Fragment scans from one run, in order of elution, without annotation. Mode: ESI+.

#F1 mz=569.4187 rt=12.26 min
121.100 : 5,
189.129 : 7,
219.138 : 8,
264.269 : 20,
265.274 : 7,
282.281 : 8,
283.277 : 7,
318.221 : 5,
530.542 : 5,
548.543 : 23,
549.455 : 6,
549.542 : 13,
567.405 : 65,
569.420 : 100

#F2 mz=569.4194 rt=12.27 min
189.125 : 6,
205.165 : 5,
219.139 : 10,
252.272 : 5,
264.270 : 33,
265.265 : 4,
282.283 : 8,
290.193 : 4,
318.220 : 14,
548.532 : 21,
549.550 : 6,
567.403 : 68,
567.462 : 5,
569.420 : 100

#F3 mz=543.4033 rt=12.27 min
172.111 : 3,
173.917 : 3,
175.109 : 6,
203.180 : 3,
205.166 : 3,
253.195 : 4,
261.216 : 3,
301.263 : 4,
306.242 : 3,
433.340 : 3,
527.492 : 8,
540.535 : 4,
541.386 : 56,
543.402 : 100

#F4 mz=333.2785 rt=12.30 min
85.100 : 3,
117.068 : 3,
197.054 : 3,
201.860 : 2,
206.037 : 3,
241.206 : 2,
268.873 : 3,
275.106 : 2,
317.303 : 5,
318.294 : 3,
320.190 : 2,
330.342 : 2,
331.259 : 3,
333.279 : 100

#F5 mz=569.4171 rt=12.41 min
189.124 : 1,
191.105 : 3,
262.153 : 3,
264.273 : 3,
265.271 : 1,
282.282 : 2,
290.187 : 2,
291.192 : 1,
318.219 : 2,
318.302 : 1,
548.546 : 4,
554.512 : 2,
567.401 : 6,
569.418 : 100

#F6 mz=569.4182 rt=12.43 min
123.040 : 1,
177.090 : 2,
189.126 : 3,
191.106 : 9,
219.104 : 1,
262.155 : 2,
274.192 : 2,
290.186 : 5,
292.209 : 1,
549.548 : 2,
554.514 : 2,
555.513 : 2,
567.403 : 7,
569.417 : 100

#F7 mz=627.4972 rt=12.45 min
115.086 : 11,
345.234 : 5,
346.247 : 8,
348.262 : 5,
365.315 : 9,
383.329 : 6,
607.464 : 5,
609.487 : 6,
610.487 : 5,
613.521 : 6,
624.469 : 21,
625.479 : 100,
625.551 : 54,
627.494 : 77

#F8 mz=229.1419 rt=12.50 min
119.979 : 5,
149.079 : 7,
163.101 : 6,
168.102 : 7,
186.982 : 7,
215.104 : 7,
229.143 : 100

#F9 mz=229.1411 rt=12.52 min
123.075 : 8,
145.071 : 11,
189.093 : 8,
212.106 : 5,
229.141 : 100

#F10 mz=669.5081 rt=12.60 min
191.107 : 4,
194.128 : 5,
206.135 : 8,
219.136 : 5,
233.150 : 4,
301.184 : 4,
359.282 : 7,
443.243 : 4,
666.447 : 8,
666.478 : 9,
666.566 : 6,
667.490 : 38,
667.574 : 10,
669.510 : 100

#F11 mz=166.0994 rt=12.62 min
120.078 : 8,
121.048 : 6,
124.086 : 33,
125.069 : 17,
125.105 : 8,
125.935 : 5,
137.111 : 6,
149.025 : 8,
149.077 : 9,
166.097 : 100

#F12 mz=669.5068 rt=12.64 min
202.163 : 4,
249.146 : 4,
279.234 : 4,
307.266 : 3,
347.256 : 4,
355.264 : 7,
360.225 : 6,
362.241 : 3,
531.327 : 3,
665.478 : 3,
666.496 : 7,
666.529 : 6,
667.493 : 24,
669.504 : 100

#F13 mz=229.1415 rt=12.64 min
86.097 : 9,
130.077 : 10,
150.062 : 8,
211.123 : 9,
211.175 : 7,
226.811 : 5,
229.141 : 100

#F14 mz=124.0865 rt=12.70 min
82.063 : 1,
115.967 : 1,
122.067 : 2,
124.086 : 100

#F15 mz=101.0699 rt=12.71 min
100.073 : 11,
101.070 : 100,
101.105 : 10

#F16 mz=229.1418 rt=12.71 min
142.988 : 7,
143.079 : 11,
148.087 : 22,
149.070 : 7,
163.953 : 14,
181.979 : 9,
189.114 : 19,
204.991 : 5,
211.111 : 12,
229.141 : 100

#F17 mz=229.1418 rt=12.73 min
119.061 : 13,
189.114 : 10,
229.140 : 100

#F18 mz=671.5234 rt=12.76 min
193.120 : 3,
235.161 : 2,
263.159 : 9,
264.166 : 4,
319.229 : 2,
347.255 : 10,
364.260 : 7,
667.480 : 2,
668.495 : 5,
668.552 : 3,
669.417 : 5,
669.504 : 67,
669.978 : 3,
671.520 : 100

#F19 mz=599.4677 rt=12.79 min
125.094 : 5,
233.150 : 5,
279.235 : 7,
305.252 : 6,
346.246 : 5,
389.343 : 11,
417.377 : 13,
489.397 : 6,
503.410 : 6,
585.489 : 13,
596.439 : 9,
597.451 : 82,
597.521 : 7,
599.467 : 100

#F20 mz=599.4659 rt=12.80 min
133.099 : 6,
215.188 : 5,
220.148 : 5,
346.246 : 6,
389.342 : 14,
417.373 : 12,
489.384 : 6,
503.409 : 6,
585.490 : 10,
596.443 : 13,
596.541 : 10,
597.451 : 94,
597.536 : 10,
599.465 : 100

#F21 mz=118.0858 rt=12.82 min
104.938 : 6,
118.084 : 100

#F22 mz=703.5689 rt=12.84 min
101.071 : 20,
125.000 : 10,
184.074 : 100,
185.075 : 4,
286.860 : 3,
307.265 : 4,
339.293 : 5,
467.330 : 4,
522.531 : 6,
540.541 : 7,
541.536 : 4,
700.512 : 9,
701.531 : 25,
701.624 : 4

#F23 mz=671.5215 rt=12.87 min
165.092 : 1,
207.136 : 2,
263.159 : 5,
264.167 : 2,
307.193 : 1,
342.154 : 2,
347.256 : 4,
348.260 : 2,
364.259 : 5,
668.492 : 6,
668.560 : 2,
669.504 : 34,
669.970 : 3,
671.522 : 100

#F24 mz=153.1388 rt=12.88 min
152.086 : 4,
153.061 : 4,
153.081 : 4,
153.115 : 16,
153.138 : 100

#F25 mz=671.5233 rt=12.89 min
194.129 : 1,
263.165 : 2,
277.219 : 2,
302.213 : 1,
347.254 : 2,
364.255 : 2,
667.493 : 1,
668.437 : 1,
668.491 : 4,
668.548 : 1,
668.685 : 1,
669.508 : 31,
669.965 : 2,
671.522 : 100

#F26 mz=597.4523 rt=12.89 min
163.139 : 3,
191.101 : 3,
290.180 : 5,
313.277 : 2,
318.214 : 3,
328.242 : 3,
545.484 : 3,
559.484 : 3,
561.483 : 3,
594.507 : 14,
595.385 : 3,
595.426 : 8,
595.507 : 6,
597.448 : 100

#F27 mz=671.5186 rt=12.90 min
118.085 : 1,
207.134 : 1,
263.161 : 3,
277.216 : 1,
319.221 : 1,
347.257 : 2,
364.260 : 3,
653.511 : 1,
667.500 : 1,
668.445 : 1,
668.495 : 3,
669.503 : 29,
669.955 : 2,
671.520 : 100

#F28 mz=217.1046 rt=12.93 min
166.070 : 12,
176.079 : 24,
198.184 : 11,
217.105 : 100

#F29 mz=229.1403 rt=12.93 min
129.970 : 11,
150.073 : 6,
186.979 : 7,
189.141 : 8,
190.094 : 6,
190.120 : 7,
211.126 : 6,
229.141 : 100

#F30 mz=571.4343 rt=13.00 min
252.269 : 6,
262.157 : 4,
264.272 : 6,
265.253 : 6,
282.283 : 11,
291.195 : 4,
300.293 : 4,
550.555 : 4,
554.522 : 11,
568.552 : 9,
569.415 : 11,
569.446 : 8,
569.569 : 12,
571.436 : 100

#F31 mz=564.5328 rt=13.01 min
123.121 : 12,
263.236 : 11,
265.253 : 11,
282.284 : 25,
300.289 : 40,
405.374 : 16,
445.408 : 12,
545.493 : 32,
546.502 : 10,
547.497 : 10,
561.441 : 20,
561.485 : 26,
562.507 : 10,
564.535 : 100

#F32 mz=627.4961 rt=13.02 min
161.136 : 3,
176.114 : 2,
245.221 : 2,
279.230 : 1,
344.233 : 3,
345.236 : 2,
347.251 : 2,
417.367 : 2,
608.496 : 1,
611.502 : 4,
624.465 : 5,
625.407 : 6,
625.481 : 100,
627.496 : 97

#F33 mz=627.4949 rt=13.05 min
125.097 : 2,
305.254 : 2,
316.205 : 2,
344.238 : 2,
517.425 : 2,
609.427 : 2,
609.484 : 5,
611.500 : 5,
613.521 : 2,
624.474 : 4,
625.351 : 2,
625.394 : 3,
625.479 : 70,
627.495 : 100

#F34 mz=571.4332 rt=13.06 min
106.067 : 3,
200.964 : 3,
205.155 : 3,
264.272 : 3,
352.225 : 3,
412.377 : 4,
441.386 : 4,
526.513 : 3,
554.506 : 3,
568.440 : 3,
568.503 : 5,
569.410 : 3,
569.502 : 3,
571.433 : 100

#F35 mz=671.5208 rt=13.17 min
194.133 : 3,
239.264 : 2,
303.157 : 3,
304.160 : 3,
305.173 : 3,
347.258 : 3,
364.275 : 6,
484.431 : 2,
633.530 : 3,
667.489 : 7,
668.490 : 24,
669.419 : 3,
669.504 : 91,
671.520 : 100

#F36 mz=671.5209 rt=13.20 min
123.116 : 8,
175.118 : 3,
303.156 : 3,
305.171 : 3,
307.257 : 4,
363.244 : 3,
562.038 : 3,
630.451 : 3,
654.531 : 3,
667.499 : 4,
668.496 : 20,
669.423 : 3,
669.507 : 75,
671.526 : 100

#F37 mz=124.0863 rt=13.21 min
83.057 : 2,
85.065 : 2,
108.059 : 1,
118.108 : 2,
124.087 : 100

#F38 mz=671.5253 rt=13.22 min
132.103 : 5,
139.152 : 3,
252.247 : 3,
261.182 : 4,
307.261 : 3,
329.351 : 4,
338.037 : 3,
405.372 : 3,
469.373 : 4,
668.467 : 4,
668.503 : 8,
668.583 : 3,
669.505 : 74,
671.522 : 100

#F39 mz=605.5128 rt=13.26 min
95.083 : 52,
119.086 : 69,
279.236 : 89,
323.257 : 45,
366.310 : 49,
391.352 : 50,
491.415 : 64,
571.524 : 100,
572.509 : 78,
586.498 : 56,
587.508 : 70,
589.518 : 53,
591.517 : 45,
605.510 : 72

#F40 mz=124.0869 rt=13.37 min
123.090 : 10,
124.040 : 25,
124.056 : 11,
124.087 : 100

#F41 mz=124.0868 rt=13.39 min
80.049 : 3,
124.086 : 100

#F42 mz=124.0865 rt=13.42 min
123.091 : 12,
123.961 : 2,
124.039 : 13,
124.087 : 100

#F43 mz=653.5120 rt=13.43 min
160.043 : 2,
247.160 : 3,
259.211 : 2,
328.238 : 3,
330.248 : 2,
344.232 : 5,
345.243 : 5,
346.249 : 14,
347.257 : 3,
348.266 : 3,
615.540 : 2,
650.486 : 7,
651.497 : 54,
653.511 : 100

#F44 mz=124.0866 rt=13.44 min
123.094 : 11,
123.967 : 1,
124.041 : 12,
124.086 : 100

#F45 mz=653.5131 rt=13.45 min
110.035 : 4,
233.153 : 2,
247.163 : 4,
273.185 : 4,
275.165 : 5,
276.169 : 2,
330.246 : 2,
344.234 : 8,
346.251 : 15,
347.258 : 4,
403.271 : 2,
650.488 : 6,
651.495 : 87,
653.512 : 100

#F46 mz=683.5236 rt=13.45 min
95.085 : 2,
263.164 : 2,
267.130 : 3,
384.333 : 2,
405.304 : 3,
638.458 : 2,
663.539 : 2,
679.522 : 3,
680.471 : 4,
680.515 : 3,
680.551 : 6,
681.237 : 2,
681.517 : 12,
683.523 : 100

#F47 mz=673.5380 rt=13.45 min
81.068 : 2,
161.134 : 3,
167.111 : 2,
263.160 : 5,
275.157 : 2,
307.259 : 2,
347.300 : 3,
373.268 : 2,
604.531 : 3,
655.459 : 2,
669.518 : 4,
670.514 : 28,
671.518 : 48,
673.536 : 100

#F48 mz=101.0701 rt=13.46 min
100.075 : 15,
101.070 : 100

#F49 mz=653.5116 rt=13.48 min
179.106 : 3,
245.150 : 2,
259.167 : 2,
275.161 : 2,
344.236 : 4,
345.238 : 3,
346.248 : 10,
347.251 : 2,
348.260 : 2,
592.537 : 1,
650.471 : 2,
650.502 : 2,
651.496 : 81,
653.511 : 100

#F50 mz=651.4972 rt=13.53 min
101.072 : 1,
163.160 : 1,
233.153 : 1,
245.153 : 2,
305.247 : 1,
330.259 : 1,
342.221 : 1,
344.233 : 9,
345.234 : 3,
346.251 : 7,
347.259 : 3,
613.528 : 2,
649.477 : 4,
651.496 : 100

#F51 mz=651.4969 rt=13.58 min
135.115 : 2,
245.151 : 2,
247.166 : 3,
275.163 : 4,
302.185 : 2,
307.266 : 4,
319.269 : 2,
344.176 : 3,
344.234 : 21,
345.235 : 5,
346.251 : 6,
613.533 : 3,
649.482 : 6,
651.496 : 100

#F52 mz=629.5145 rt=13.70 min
267.135 : 15,
279.230 : 6,
305.253 : 9,
307.263 : 19,
319.262 : 8,
324.207 : 27,
325.211 : 8,
583.475 : 5,
614.528 : 7,
615.531 : 6,
626.401 : 7,
626.491 : 12,
627.499 : 53,
629.514 : 100

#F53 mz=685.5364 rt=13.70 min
101.071 : 4,
263.160 : 6,
264.274 : 5,
299.247 : 6,
300.299 : 4,
361.309 : 5,
483.490 : 4,
549.213 : 3,
682.064 : 4,
682.449 : 4,
682.657 : 10,
683.530 : 28,
683.599 : 5,
685.540 : 100

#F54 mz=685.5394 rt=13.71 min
101.070 : 2,
171.147 : 2,
187.013 : 3,
266.254 : 2,
282.292 : 3,
282.769 : 2,
299.260 : 4,
324.210 : 4,
545.427 : 3,
664.621 : 3,
682.550 : 3,
682.634 : 12,
683.521 : 22,
685.537 : 100

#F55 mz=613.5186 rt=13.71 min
161.132 : 5,
175.151 : 4,
263.154 : 4,
279.234 : 4,
311.295 : 4,
333.282 : 4,
370.231 : 4,
471.379 : 4,
492.498 : 4,
574.536 : 7,
595.548 : 5,
610.488 : 14,
611.503 : 100,
613.518 : 48

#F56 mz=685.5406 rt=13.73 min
101.070 : 3,
167.144 : 2,
177.172 : 2,
193.197 : 2,
198.071 : 2,
217.196 : 2,
224.080 : 2,
264.271 : 4,
585.452 : 2,
623.539 : 2,
682.475 : 2,
682.532 : 2,
683.529 : 15,
685.540 : 100

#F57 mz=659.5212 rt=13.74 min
118.090 : 8,
161.133 : 7,
348.267 : 16,
525.471 : 8,
571.513 : 8,
620.608 : 7,
655.537 : 12,
656.459 : 13,
656.530 : 99,
656.632 : 10,
657.484 : 22,
657.544 : 59,
657.609 : 7,
659.522 : 100

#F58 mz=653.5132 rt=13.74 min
189.124 : 2,
265.217 : 2,
276.170 : 1,
307.260 : 2,
307.286 : 1,
330.251 : 1,
344.228 : 4,
345.238 : 2,
346.248 : 6,
347.260 : 2,
348.264 : 2,
609.427 : 3,
651.499 : 29,
653.513 : 100

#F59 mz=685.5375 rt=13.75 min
101.070 : 4,
124.044 : 2,
237.141 : 3,
263.160 : 5,
283.294 : 2,
285.248 : 3,
300.292 : 2,
545.426 : 5,
612.727 : 2,
682.552 : 3,
682.662 : 3,
683.400 : 2,
683.528 : 25,
685.537 : 100

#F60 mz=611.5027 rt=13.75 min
81.068 : 4,
145.104 : 4,
165.169 : 3,
263.167 : 5,
330.250 : 6,
471.390 : 4,
569.488 : 4,
608.278 : 4,
608.416 : 26,
608.556 : 4,
609.355 : 4,
609.425 : 13,
609.487 : 74,
611.500 : 100

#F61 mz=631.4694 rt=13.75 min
121.101 : 9,
135.120 : 9,
229.222 : 7,
267.137 : 15,
305.246 : 28,
307.264 : 15,
324.206 : 30,
583.468 : 9,
613.522 : 16,
614.531 : 8,
616.539 : 8,
628.497 : 24,
629.512 : 100,
631.466 : 96

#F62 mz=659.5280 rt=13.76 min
149.131 : 3,
283.143 : 4,
287.233 : 3,
348.256 : 5,
386.150 : 4,
407.302 : 3,
507.466 : 4,
526.475 : 3,
571.511 : 7,
655.527 : 8,
656.442 : 3,
656.530 : 100,
657.541 : 34,
659.523 : 53

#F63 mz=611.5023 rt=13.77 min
133.102 : 4,
145.102 : 4,
263.164 : 8,
278.140 : 3,
280.229 : 3,
302.224 : 7,
357.294 : 3,
455.381 : 3,
608.422 : 47,
608.475 : 9,
609.320 : 4,
609.485 : 66,
609.596 : 3,
611.503 : 100

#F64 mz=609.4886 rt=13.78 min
223.128 : 8,
249.229 : 8,
263.159 : 8,
275.194 : 8,
277.232 : 8,
302.226 : 9,
307.266 : 12,
330.258 : 12,
391.035 : 8,
415.356 : 11,
543.423 : 8,
606.496 : 10,
607.473 : 13,
609.484 : 100

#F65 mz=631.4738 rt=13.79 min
137.096 : 8,
267.133 : 25,
305.250 : 17,
307.262 : 20,
324.206 : 36,
325.206 : 10,
567.477 : 10,
586.444 : 8,
613.512 : 13,
627.516 : 11,
628.504 : 16,
628.767 : 12,
629.513 : 89,
631.470 : 100

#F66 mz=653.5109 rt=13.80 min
233.154 : 1,
248.173 : 2,
275.167 : 1,
277.175 : 1,
287.164 : 1,
307.266 : 3,
331.258 : 1,
344.232 : 3,
346.251 : 7,
347.251 : 1,
348.266 : 3,
615.527 : 1,
651.495 : 20,
653.512 : 100

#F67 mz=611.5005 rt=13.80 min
185.132 : 6,
192.180 : 4,
330.254 : 11,
331.258 : 9,
370.243 : 5,
403.350 : 4,
593.599 : 4,
608.351 : 6,
608.423 : 47,
608.494 : 5,
609.425 : 23,
609.487 : 71,
609.556 : 5,
611.502 : 100

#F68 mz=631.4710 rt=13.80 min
267.120 : 7,
307.262 : 19,
324.202 : 29,
325.203 : 8,
503.411 : 5,
586.456 : 8,
613.520 : 7,
614.475 : 6,
614.525 : 8,
615.531 : 13,
628.500 : 26,
629.446 : 10,
629.513 : 59,
631.470 : 100

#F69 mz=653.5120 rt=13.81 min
247.170 : 2,
275.160 : 2,
276.169 : 1,
289.179 : 1,
307.263 : 2,
308.264 : 1,
344.233 : 2,
345.241 : 2,
346.252 : 8,
347.252 : 2,
348.272 : 2,
615.529 : 1,
651.496 : 19,
653.513 : 100

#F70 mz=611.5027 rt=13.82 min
149.135 : 6,
167.184 : 6,
177.159 : 5,
263.174 : 5,
330.259 : 7,
471.378 : 6,
511.420 : 6,
519.476 : 7,
573.501 : 6,
608.414 : 34,
608.479 : 8,
609.426 : 19,
609.483 : 59,
611.500 : 100

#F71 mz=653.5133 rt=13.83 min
123.041 : 1,
179.102 : 2,
233.155 : 2,
247.171 : 3,
259.205 : 2,
307.271 : 3,
330.251 : 2,
344.237 : 2,
345.237 : 2,
346.255 : 7,
347.259 : 2,
348.257 : 3,
651.497 : 14,
653.513 : 100

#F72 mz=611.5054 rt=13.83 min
119.077 : 2,
131.083 : 2,
149.137 : 2,
163.145 : 2,
191.184 : 2,
223.132 : 5,
331.258 : 3,
471.382 : 3,
474.431 : 2,
569.488 : 2,
608.420 : 19,
609.434 : 9,
609.486 : 35,
611.502 : 100

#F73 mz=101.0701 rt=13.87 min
100.078 : 6,
101.044 : 11,
101.070 : 100

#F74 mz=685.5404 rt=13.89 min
277.188 : 1,
300.288 : 1,
358.236 : 1,
525.449 : 1,
537.085 : 1,
628.606 : 1,
647.565 : 1,
655.005 : 1,
670.796 : 1,
682.555 : 3,
683.413 : 2,
683.503 : 6,
683.545 : 6,
685.539 : 100

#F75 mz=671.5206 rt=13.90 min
119.087 : 5,
159.105 : 6,
239.237 : 5,
346.251 : 6,
361.247 : 6,
433.415 : 7,
538.549 : 5,
631.467 : 7,
635.507 : 5,
655.513 : 5,
667.951 : 5,
668.572 : 5,
669.515 : 61,
671.520 : 100

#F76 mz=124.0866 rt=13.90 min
123.095 : 7,
123.962 : 2,
124.038 : 11,
124.087 : 100

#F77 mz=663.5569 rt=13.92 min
109.098 : 25,
118.084 : 19,
132.105 : 20,
179.106 : 15,
307.256 : 15,
347.291 : 17,
543.495 : 15,
571.510 : 60,
572.516 : 21,
607.400 : 16,
631.473 : 30,
660.522 : 100,
661.539 : 73,
663.554 : 41

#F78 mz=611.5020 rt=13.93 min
157.039 : 3,
175.160 : 3,
217.203 : 5,
263.165 : 10,
302.221 : 3,
303.204 : 3,
313.266 : 4,
569.506 : 5,
578.550 : 3,
591.533 : 3,
595.505 : 3,
609.380 : 3,
609.490 : 35,
611.502 : 100

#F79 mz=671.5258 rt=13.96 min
149.138 : 5,
177.117 : 5,
213.045 : 5,
331.279 : 5,
606.529 : 4,
631.469 : 6,
632.472 : 10,
648.863 : 7,
668.460 : 5,
668.512 : 5,
668.666 : 4,
669.510 : 57,
669.999 : 5,
671.522 : 100

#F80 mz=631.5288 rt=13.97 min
307.266 : 8,
308.254 : 6,
324.206 : 23,
325.212 : 9,
417.378 : 15,
418.376 : 7,
517.427 : 17,
561.506 : 7,
613.523 : 24,
615.537 : 14,
616.552 : 6,
628.502 : 53,
629.510 : 100,
631.524 : 58

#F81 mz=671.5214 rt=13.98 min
118.085 : 3,
255.236 : 3,
265.256 : 4,
333.280 : 4,
345.258 : 3,
364.254 : 3,
611.481 : 4,
651.509 : 3,
667.519 : 4,
668.465 : 3,
668.528 : 4,
669.428 : 3,
669.522 : 28,
671.523 : 100

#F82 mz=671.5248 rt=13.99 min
107.089 : 3,
166.089 : 2,
274.212 : 3,
364.259 : 3,
590.411 : 3,
631.472 : 5,
632.475 : 3,
668.500 : 4,
668.548 : 5,
669.399 : 5,
669.432 : 3,
669.502 : 26,
669.933 : 3,
671.523 : 100

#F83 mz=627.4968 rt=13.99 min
97.104 : 3,
99.079 : 3,
103.981 : 3,
123.119 : 5,
149.131 : 3,
417.372 : 7,
446.110 : 4,
517.424 : 6,
547.515 : 3,
589.458 : 8,
613.517 : 4,
625.396 : 9,
625.485 : 13,
627.500 : 100

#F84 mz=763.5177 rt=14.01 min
101.070 : 100,
102.127 : 23,
132.102 : 24,
184.071 : 22,
653.505 : 6,
691.587 : 5,
745.509 : 8,
746.848 : 6,
759.079 : 6,
759.580 : 6,
760.590 : 6,
761.592 : 6,
761.646 : 8,
763.527 : 8

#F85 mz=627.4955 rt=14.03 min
285.224 : 4,
417.377 : 4,
543.486 : 5,
585.499 : 4,
585.879 : 5,
589.459 : 4,
590.464 : 5,
611.494 : 6,
624.532 : 5,
625.335 : 7,
625.395 : 9,
625.482 : 17,
625.535 : 8,
627.497 : 100

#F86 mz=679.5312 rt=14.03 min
132.100 : 4,
173.070 : 4,
331.259 : 3,
346.254 : 6,
372.271 : 4,
374.278 : 4,
399.320 : 3,
612.545 : 3,
663.456 : 4,
676.561 : 14,
677.462 : 8,
677.519 : 27,
677.583 : 13,
679.532 : 100

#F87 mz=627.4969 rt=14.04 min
119.083 : 8,
125.099 : 8,
324.206 : 10,
326.274 : 5,
417.358 : 8,
425.329 : 6,
433.402 : 5,
471.387 : 5,
585.492 : 10,
613.514 : 6,
624.502 : 9,
625.394 : 10,
625.473 : 8,
627.497 : 100

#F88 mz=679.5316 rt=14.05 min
132.100 : 4,
269.214 : 5,
309.277 : 7,
345.240 : 6,
346.249 : 6,
379.170 : 6,
546.502 : 5,
615.522 : 5,
676.472 : 5,
676.565 : 33,
677.234 : 5,
677.517 : 67,
677.598 : 8,
679.533 : 100

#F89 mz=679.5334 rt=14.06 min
132.102 : 4,
196.138 : 4,
215.037 : 4,
215.171 : 4,
275.160 : 6,
325.225 : 4,
473.402 : 4,
551.341 : 9,
600.459 : 4,
676.584 : 14,
677.428 : 4,
677.511 : 38,
677.595 : 16,
679.528 : 100

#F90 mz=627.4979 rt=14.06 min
89.969 : 5,
132.098 : 5,
137.133 : 13,
215.089 : 5,
223.140 : 5,
353.330 : 5,
407.351 : 5,
417.382 : 9,
503.401 : 5,
613.527 : 9,
625.400 : 16,
625.450 : 7,
625.489 : 7,
627.498 : 100

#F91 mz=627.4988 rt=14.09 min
132.099 : 4,
161.137 : 5,
322.261 : 6,
413.332 : 4,
417.376 : 25,
473.359 : 6,
517.411 : 9,
523.483 : 5,
560.536 : 6,
590.475 : 6,
613.532 : 5,
625.394 : 7,
625.490 : 10,
627.497 : 100

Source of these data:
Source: Mus musculus
MS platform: maXis
Preparation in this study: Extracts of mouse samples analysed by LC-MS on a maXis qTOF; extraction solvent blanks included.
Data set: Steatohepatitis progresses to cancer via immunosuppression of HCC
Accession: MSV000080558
